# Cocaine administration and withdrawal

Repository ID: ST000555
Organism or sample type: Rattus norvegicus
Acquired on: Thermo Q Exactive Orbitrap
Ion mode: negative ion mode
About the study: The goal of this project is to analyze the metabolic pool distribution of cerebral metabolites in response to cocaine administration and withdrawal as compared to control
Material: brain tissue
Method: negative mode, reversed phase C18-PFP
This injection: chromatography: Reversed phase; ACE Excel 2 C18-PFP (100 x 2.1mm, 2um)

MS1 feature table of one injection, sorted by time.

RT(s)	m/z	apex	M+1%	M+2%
293	481.1	1.6e4	44	-
293	357.4	1.5e4	-	-
293	416.3	8.8e3	-	-
293	180.2	5.5e3	-	-
293	479.4	5.4e3	-	-
294	491.3	9.6e3	46	-
294	358.4	7.7e3	-	-
294	698.6	7.7e3	51	-
294	303.2	6.8e3	-	-
294	381.2	3.4e4	24	-
294	236.1	3.3e4	16	-
294	380.2	2.9e4	-	-
294	257.2	1.7e4	-	-
294	235.2	1.3e4	-	-
294	223.0	8.9e3	-	-
294	426.3	7.2e3	-	-
294	955.8	6.9e3	-	-
294	391.1	6.3e3	-	-
294	307.2	6.3e3	-	-
295	187.5	1.7e4	-	-
295	195.1	1.4e4	-	-
295	899.1	1.3e4	-	-
295	562.9	5.7e3	-	-
295	311.2	2.5e4	35	-
295	433.3	1.5e4	45	-
295	366.2	7.5e3	-	-
295	484.3	5.9e3	-	-
295	365.2	5.9e3	-	-
295	183.1	1.7e4	-	-
295	535.5	1.5e4	-	-
295	483.3	9.2e3	-	-
295	390.3	6.3e3	-	-
295	991.6	5.8e3	-	-
296	251.0	1.1e4	-	-
296	978.6	6.3e3	-	-
296	848.2	6.1e3	-	-
296	565.4	6.0e3	-	-
296	263.2	5.7e3	-	-
296	250.2	1.6e4	-	-
296	505.3	9.0e3	-	-
296	442.3	6.4e3	-	-
297	315.3	1.3e4	-	-
297	309.2	1.1e4	28	-
297	342.1	8.8e3	-	-
297	267.2	3.2e4	-	-
297	253.2	1.8e4	18	-
297	356.9	8.7e3	-	-
297	371.2	7.1e3	-	-
297	488.1	6.0e3	-	-
298	319.3	3.4e4	-	-
298	339.3	2.5e4	29	-
298	211.2	1.5e4	25	-
298	399.2	1.2e4	-	-
298	207.1	1.2e4	17	-
298	457.2	9.5e3	-	-
298	285.3	9.3e3	-	-
299	449.3	3.2e4	28	-
299	400.4	1.8e4	-	-
299	519.1	1.3e4	53	-
299	830.6	8.7e3	-	-
299	440.4	8.5e3	-	-
299	344.2	8.4e3	-	-
299	583.3	7.6e3	-	-
299	358.1	7.2e3	-	-
299	203.1	6.6e3	-	-
299	625.2	6.5e3	-	-
299	374.3	6.1e3	-	-
299	903.5	5.8e3	-	-
299	421.1	5.7e3	-	-
299	602.8	5.5e3	-	-
299	536.3	2.4e4	17	18
299	413.1	2.2e4	-	-
299	519.2	2.1e4	34	-
299	475.4	1.8e4	39	-
299	277.2	1.2e4	-	-
299	474.9	1.0e4	-	-
299	602.1	7.9e3	-	-
299	708.2	6.5e3	-	-
299	386.5	5.7e3	-	-
300	511.0	3.2e4	19	-
300	422.3	2.9e4	-	-
300	248.3	2.9e4	-	-
300	195.2	2.8e4	16	-
300	325.3	1.9e4	29	-
300	550.6	1.3e4	-	-
300	467.2	9.8e3	-	-
300	894.0	9.7e3	78	-
300	432.5	9.0e3	-	-
300	917.5	8.4e3	-	-
300	433.4	7.1e3	-	-
300	896.0	7.0e3	65	-
300	887.3	6.4e3	-	-
300	594.0	5.7e3	-	-
300	510.8	3.0e4	20	-
300	803.3	2.9e4	42	-
300	464.2	2.4e4	34	-
300	343.3	2.4e4	-	-
300	423.3	2.1e4	-	-
300	780.6	2.0e4	-	-
300	846.7	1.9e4	-	-
